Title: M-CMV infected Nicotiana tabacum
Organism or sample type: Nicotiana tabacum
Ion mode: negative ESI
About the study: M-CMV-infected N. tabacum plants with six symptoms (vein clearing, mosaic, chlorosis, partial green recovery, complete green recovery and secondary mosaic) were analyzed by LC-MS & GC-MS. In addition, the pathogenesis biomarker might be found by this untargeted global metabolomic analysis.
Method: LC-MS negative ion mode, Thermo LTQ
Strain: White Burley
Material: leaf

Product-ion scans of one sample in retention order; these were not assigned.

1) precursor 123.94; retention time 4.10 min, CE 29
59.79,"6"
61.67,"100"
79.28,"31"
79.90,"30"
90.73,"7"
93.87,"3"
104.15,"3"
104.91,"12"
105.97,"2"
123.83,"91"

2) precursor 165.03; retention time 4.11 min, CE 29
73.55,"30"
92.79,"26"
100.81,"28"
120.89,"27"
132.91,"41"
136.00,"29"
136.89,"76"
146.86,"100"
148.91,"72"
164.81,"44"

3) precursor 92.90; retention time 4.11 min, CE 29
91.91,"19"
92.83,"100"

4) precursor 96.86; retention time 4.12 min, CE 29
52.58,"4"
96.68,"100"

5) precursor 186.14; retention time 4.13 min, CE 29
91.74,"21"
92.75,"18"
123.94,"41"
125.06,"29"
140.88,"18"
146.96,"34"
148.00,"41"
165.98,"33"
166.94,"100"
168.06,"46"

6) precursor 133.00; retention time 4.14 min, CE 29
113.87,"1"
114.91,"4"
132.96,"100"

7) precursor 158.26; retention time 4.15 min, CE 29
157.17,"6"
158.01,"100"

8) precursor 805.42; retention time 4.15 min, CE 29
682.37,"4"
773.35,"100"
774.38,"23"

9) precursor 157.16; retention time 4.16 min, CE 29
97.04,"1"
113.12,"1"
114.89,"1"
136.87,"1"
137.84,"1"
157.37,"100"

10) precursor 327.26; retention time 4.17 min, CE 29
171.07,"20"
209.05,"16"
211.13,"46"
221.01,"17"
229.08,"100"
230.09,"12"
239.08,"16"
291.17,"53"
292.13,"11"
309.09,"21"

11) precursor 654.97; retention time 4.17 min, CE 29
327.27,"100"

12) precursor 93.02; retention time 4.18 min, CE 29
73.88,"1"
92.74,"100"

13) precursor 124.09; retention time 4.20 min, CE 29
59.77,"28"
61.75,"100"
79.71,"95"
80.75,"5"
90.78,"9"
96.77,"11"
104.83,"16"
108.61,"4"
123.91,"86"

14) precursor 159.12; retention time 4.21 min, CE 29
158.11,"100"
159.11,"8"

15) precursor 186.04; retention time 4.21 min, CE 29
91.89,"22"
115.98,"19"
123.90,"43"
124.83,"33"
140.92,"21"
146.93,"49"
147.86,"50"
165.69,"42"
166.90,"100"
167.85,"52"

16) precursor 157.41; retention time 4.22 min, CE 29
112.99,"1"
138.04,"1"
138.95,"1"
157.10,"100"

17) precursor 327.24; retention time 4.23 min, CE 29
171.07,"88"
171.98,"10"
209.17,"10"
211.05,"52"
221.07,"16"
229.13,"100"
230.22,"13"
239.02,"15"
291.25,"57"
309.25,"39"

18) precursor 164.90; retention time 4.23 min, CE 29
100.58,"28"
101.83,"29"
120.80,"32"
132.36,"27"
133.04,"31"
136.12,"33"
136.86,"93"
146.95,"100"
148.97,"72"
164.85,"52"

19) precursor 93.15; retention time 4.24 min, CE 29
73.05,"100"

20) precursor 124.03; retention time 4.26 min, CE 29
59.69,"8"
61.62,"100"
79.53,"91"
80.72,"4"
90.83,"4"
96.78,"4"
103.97,"10"
104.72,"16"
105.70,"6"
123.83,"92"

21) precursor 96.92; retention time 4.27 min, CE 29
52.62,"3"
96.65,"100"

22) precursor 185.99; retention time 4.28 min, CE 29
91.76,"23"
122.84,"19"
123.97,"32"
125.01,"24"
140.89,"26"
147.02,"41"
147.90,"42"
165.92,"40"
167.00,"100"
167.96,"50"

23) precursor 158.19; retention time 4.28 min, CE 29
157.31,"26"
158.10,"100"

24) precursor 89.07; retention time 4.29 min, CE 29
87.79,"17"
88.75,"100"

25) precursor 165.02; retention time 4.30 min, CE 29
74.82,"26"
92.71,"24"
101.06,"31"
101.94,"27"
120.81,"33"
132.77,"46"
136.95,"86"
146.84,"100"
148.89,"62"
165.03,"43"

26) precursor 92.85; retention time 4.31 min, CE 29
91.79,"11"
92.73,"100"

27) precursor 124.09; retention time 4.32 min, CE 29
59.82,"11"
61.74,"84"
78.83,"14"
79.68,"62"
90.53,"10"
91.85,"4"
96.79,"10"
104.82,"11"
105.95,"4"
123.89,"100"

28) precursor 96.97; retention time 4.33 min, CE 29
52.64,"3"
96.70,"100"

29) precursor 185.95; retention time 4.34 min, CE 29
90.74,"22"
91.90,"27"
92.87,"23"
123.88,"32"
140.99,"23"
146.83,"48"
147.93,"37"
165.88,"49"
166.84,"100"
167.95,"40"

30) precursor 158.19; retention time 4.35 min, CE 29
157.02,"18"
158.07,"100"

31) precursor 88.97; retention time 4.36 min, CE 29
70.91,"1"
88.80,"100"

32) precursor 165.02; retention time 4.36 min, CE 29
73.77,"25"
100.96,"29"
120.99,"33"
132.74,"39"
133.88,"23"
135.92,"22"
136.93,"93"
146.90,"100"
148.76,"80"
165.00,"44"

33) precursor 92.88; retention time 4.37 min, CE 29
91.97,"20"
92.90,"100"

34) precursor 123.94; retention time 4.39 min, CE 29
59.86,"11"
61.75,"61"
77.93,"1"
79.21,"12"
79.84,"53"
90.86,"8"
91.75,"4"
96.75,"4"
104.85,"14"
123.84,"100"

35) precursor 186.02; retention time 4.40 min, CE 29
91.80,"29"
115.83,"20"
123.94,"48"
125.02,"26"
140.87,"20"
146.96,"47"
147.97,"37"
165.97,"33"
166.95,"100"
168.00,"54"

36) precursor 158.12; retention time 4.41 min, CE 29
157.13,"22"
158.07,"100"

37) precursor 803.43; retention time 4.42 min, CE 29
727.45,"2"
771.43,"100"
772.40,"19"

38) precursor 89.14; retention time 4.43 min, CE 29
58.91,"1"
70.93,"1"
88.78,"100"

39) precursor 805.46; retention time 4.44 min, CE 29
771.31,"80"
772.41,"100"
773.37,"26"

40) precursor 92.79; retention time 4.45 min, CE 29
91.91,"13"
92.79,"100"

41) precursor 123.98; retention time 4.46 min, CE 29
59.71,"9"
61.10,"5"
61.82,"100"
79.06,"18"
79.68,"52"
90.76,"14"
92.76,"4"
103.93,"4"
104.78,"16"
123.92,"96"

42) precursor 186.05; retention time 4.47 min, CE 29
91.90,"28"
92.84,"22"
122.95,"23"
123.80,"45"
124.78,"32"
146.81,"42"
147.85,"52"
165.92,"31"
166.85,"100"
167.82,"64"

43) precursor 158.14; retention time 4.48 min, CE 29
112.90,"1"
158.13,"100"

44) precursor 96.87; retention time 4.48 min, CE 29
52.65,"3"
96.70,"100"

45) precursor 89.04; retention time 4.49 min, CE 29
87.80,"18"
88.75,"100"

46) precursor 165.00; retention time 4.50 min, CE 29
74.85,"29"
92.91,"35"
100.90,"28"
101.88,"25"
120.94,"46"
132.95,"40"
136.80,"100"
147.02,"63"
148.89,"76"
164.96,"47"

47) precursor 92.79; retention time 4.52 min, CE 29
73.88,"1"
92.77,"100"

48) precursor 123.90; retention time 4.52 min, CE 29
59.77,"9"
61.69,"62"
79.69,"64"
90.79,"9"
91.99,"2"
92.91,"1"
94.90,"3"
104.85,"11"
109.90,"2"
123.78,"100"

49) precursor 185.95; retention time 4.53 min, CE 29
91.87,"22"
92.83,"28"
115.86,"21"
123.82,"26"
140.81,"24"
146.83,"48"
147.91,"44"
165.80,"37"
166.85,"100"
167.90,"52"

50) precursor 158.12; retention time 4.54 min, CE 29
113.00,"1"
158.08,"100"

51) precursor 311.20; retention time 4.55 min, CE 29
198.06,"2"
267.16,"71"
268.12,"12"
292.18,"5"
293.16,"100"
294.13,"17"

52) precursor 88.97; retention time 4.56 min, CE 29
87.95,"25"
88.75,"100"

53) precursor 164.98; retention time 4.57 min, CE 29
92.91,"29"
100.89,"31"
101.83,"22"
120.81,"37"
132.94,"49"
136.04,"38"
136.96,"77"
146.78,"100"
148.85,"76"
164.84,"39"

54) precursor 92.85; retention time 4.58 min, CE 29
60.92,"1"
72.89,"1"
92.74,"100"

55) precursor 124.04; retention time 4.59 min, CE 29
59.74,"13"
61.82,"100"
79.07,"15"
79.68,"81"
90.70,"19"
91.69,"4"
96.79,"7"
103.75,"4"
104.95,"17"
123.88,"98"

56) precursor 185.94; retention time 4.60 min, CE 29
90.75,"18"
91.91,"23"
92.75,"19"
121.82,"19"
123.82,"41"
146.94,"45"
147.96,"44"
165.80,"42"
166.95,"100"
167.96,"45"

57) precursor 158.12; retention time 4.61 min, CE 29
112.84,"1"
157.95,"100"

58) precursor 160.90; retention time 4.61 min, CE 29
72.74,"17"
88.81,"27"
96.83,"17"
100.90,"19"
112.74,"26"
116.69,"100"
130.78,"52"
132.80,"40"
142.91,"12"
160.85,"22"

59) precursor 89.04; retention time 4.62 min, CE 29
70.88,"1"
73.90,"1"
74.92,"1"
88.83,"100"

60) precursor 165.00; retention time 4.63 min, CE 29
73.84,"21"
74.78,"23"
92.85,"26"
120.93,"28"
132.84,"45"
135.89,"21"
136.84,"82"
146.83,"100"
148.86,"69"
165.05,"38"

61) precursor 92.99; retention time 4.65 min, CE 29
62.03,"1"
73.94,"1"
92.80,"100"

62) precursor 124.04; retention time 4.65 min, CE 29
59.86,"8"
61.76,"48"
68.91,"3"
74.90,"2"
79.00,"11"
79.72,"32"
90.84,"13"
96.82,"10"
104.92,"11"
123.82,"100"

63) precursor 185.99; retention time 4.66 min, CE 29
91.86,"22"
124.00,"34"
124.85,"24"
140.99,"19"
146.86,"37"
147.83,"32"
165.78,"42"
166.80,"100"
167.88,"56"
186.03,"30"

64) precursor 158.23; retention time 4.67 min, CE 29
112.95,"1"
114.75,"1"
128.96,"1"
139.05,"1"
158.13,"100"

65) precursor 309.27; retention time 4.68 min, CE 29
171.11,"3"
211.14,"12"
291.09,"100"
292.18,"6"

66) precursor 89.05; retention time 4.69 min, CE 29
87.90,"19"
88.73,"100"

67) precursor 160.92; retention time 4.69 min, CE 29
72.80,"18"
88.79,"23"
96.78,"28"
100.83,"22"
112.88,"31"
116.78,"100"
130.85,"49"
132.79,"47"
142.83,"19"
160.99,"32"

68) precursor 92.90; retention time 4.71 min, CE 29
60.95,"1"
92.79,"100"

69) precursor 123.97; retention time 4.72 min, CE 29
59.82,"9"
61.67,"46"
79.73,"29"
80.92,"2"
90.90,"9"
96.88,"2"
104.04,"1"
104.80,"15"
105.83,"4"
123.78,"100"

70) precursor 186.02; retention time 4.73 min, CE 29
91.97,"26"
123.86,"43"
124.89,"30"
140.92,"33"
146.79,"39"
147.98,"43"
165.94,"38"
166.84,"100"
167.95,"51"
186.13,"38"

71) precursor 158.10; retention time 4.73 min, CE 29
112.91,"1"
113.90,"1"
114.86,"1"
128.90,"1"
138.93,"1"
140.03,"1"
158.03,"100"

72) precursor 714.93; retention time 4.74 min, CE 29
307.05,"5"
669.19,"2"
670.52,"4"
671.20,"100"

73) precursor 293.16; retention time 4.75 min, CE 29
221.03,"37"
236.08,"100"

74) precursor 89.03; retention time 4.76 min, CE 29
87.89,"17"
88.80,"100"

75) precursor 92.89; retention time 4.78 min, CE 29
73.95,"1"
92.80,"100"

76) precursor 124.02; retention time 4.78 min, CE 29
59.81,"14"
61.69,"56"
79.63,"64"
90.87,"13"
91.82,"4"
94.89,"2"
96.92,"4"
104.71,"15"
106.04,"3"
123.79,"100"

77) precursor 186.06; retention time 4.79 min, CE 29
90.72,"18"
91.86,"25"
123.88,"42"
125.02,"21"
140.79,"18"
146.95,"39"
148.08,"43"
165.92,"40"
166.93,"100"
168.03,"52"

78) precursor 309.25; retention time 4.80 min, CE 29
171.03,"9"
201.11,"6"
209.09,"3"
219.11,"3"
227.07,"8"
247.21,"2"
273.05,"5"
291.20,"100"
292.25,"12"

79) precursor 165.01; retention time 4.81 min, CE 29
74.84,"28"
92.85,"34"
100.91,"30"
120.86,"29"
132.93,"47"
135.83,"33"
136.85,"100"
146.98,"82"
148.81,"90"
165.05,"50"

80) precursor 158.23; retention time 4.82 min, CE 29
113.02,"1"
113.98,"1"
114.77,"2"
126.91,"1"
128.88,"1"
138.88,"1"
158.07,"100"

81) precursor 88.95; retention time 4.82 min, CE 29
70.90,"1"
88.79,"100"

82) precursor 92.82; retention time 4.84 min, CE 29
91.96,"13"
92.78,"100"

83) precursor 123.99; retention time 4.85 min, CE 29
59.73,"5"
61.65,"42"
75.93,"1"
79.52,"32"
90.76,"13"
91.98,"5"
96.77,"10"
104.84,"13"
107.92,"2"
123.78,"100"

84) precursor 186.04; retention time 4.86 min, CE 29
91.76,"21"
92.94,"17"
123.96,"32"
124.95,"24"
140.99,"19"
146.94,"39"
147.88,"41"
166.00,"37"
166.95,"100"
167.99,"51"

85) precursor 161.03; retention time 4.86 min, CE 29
72.84,"19"
88.81,"19"
96.87,"18"
100.82,"31"
113.01,"22"
116.76,"100"
130.87,"55"
132.88,"28"
142.88,"16"
160.93,"20"

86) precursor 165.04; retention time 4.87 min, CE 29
73.70,"30"
92.81,"27"
101.90,"44"
120.88,"34"
132.90,"43"
135.85,"29"
136.74,"100"
147.01,"69"
148.80,"56"
164.99,"49"

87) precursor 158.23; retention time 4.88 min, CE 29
112.14,"1"
112.91,"1"
114.00,"1"
114.86,"2"
128.88,"2"
138.90,"1"
139.82,"1"
158.09,"100"

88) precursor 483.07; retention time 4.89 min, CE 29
143.09,"8"
148.85,"2"
160.89,"6"
178.93,"100"
277.08,"3"
321.30,"3"
405.48,"2"
439.06,"3"
447.03,"2"
448.18,"2"

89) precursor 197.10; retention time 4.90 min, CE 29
153.04,"42"
179.01,"100"
180.18,"3"
181.03,"4"

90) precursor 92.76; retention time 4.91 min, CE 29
71.92,"1"
92.81,"100"

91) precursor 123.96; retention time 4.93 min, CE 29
59.70,"8"
61.07,"3"
61.73,"40"
79.29,"13"
79.94,"14"
80.95,"3"
90.63,"24"
96.78,"6"
104.93,"5"
123.83,"100"

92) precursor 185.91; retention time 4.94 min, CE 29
90.89,"21"
91.85,"28"
92.72,"18"
123.84,"33"
140.81,"21"
146.87,"43"
148.03,"39"
165.96,"55"
166.82,"100"
167.94,"47"

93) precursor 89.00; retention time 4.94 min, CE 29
87.72,"17"
88.72,"100"

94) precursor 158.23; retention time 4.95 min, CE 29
111.01,"1"
112.99,"2"
114.19,"1"
114.87,"4"
128.90,"1"
138.90,"1"
139.93,"1"
158.08,"100"

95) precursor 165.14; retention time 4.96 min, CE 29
73.79,"26"
100.80,"28"
101.89,"29"
120.82,"23"
132.96,"45"
135.82,"42"
136.90,"100"
146.89,"61"
148.82,"63"
165.00,"46"

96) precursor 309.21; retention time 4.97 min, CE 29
136.93,"3"
154.97,"8"
170.99,"16"
193.05,"6"
247.05,"23"
248.15,"5"
265.16,"8"
273.17,"4"
291.16,"100"
292.22,"16"

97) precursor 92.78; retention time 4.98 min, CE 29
91.80,"12"
92.78,"100"

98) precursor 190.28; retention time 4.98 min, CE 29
189.29,"10"
190.06,"100"

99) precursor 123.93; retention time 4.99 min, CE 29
59.78,"6"
61.72,"12"
79.07,"1"
79.80,"9"
90.82,"17"
104.90,"7"
105.94,"1"
107.93,"1"
108.87,"1"
123.74,"100"

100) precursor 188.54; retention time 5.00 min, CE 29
104.46,"21"
124.73,"54"
126.08,"44"
143.95,"34"
144.96,"84"
162.90,"85"
168.42,"38"
169.25,"100"
170.21,"19"
171.01,"25"
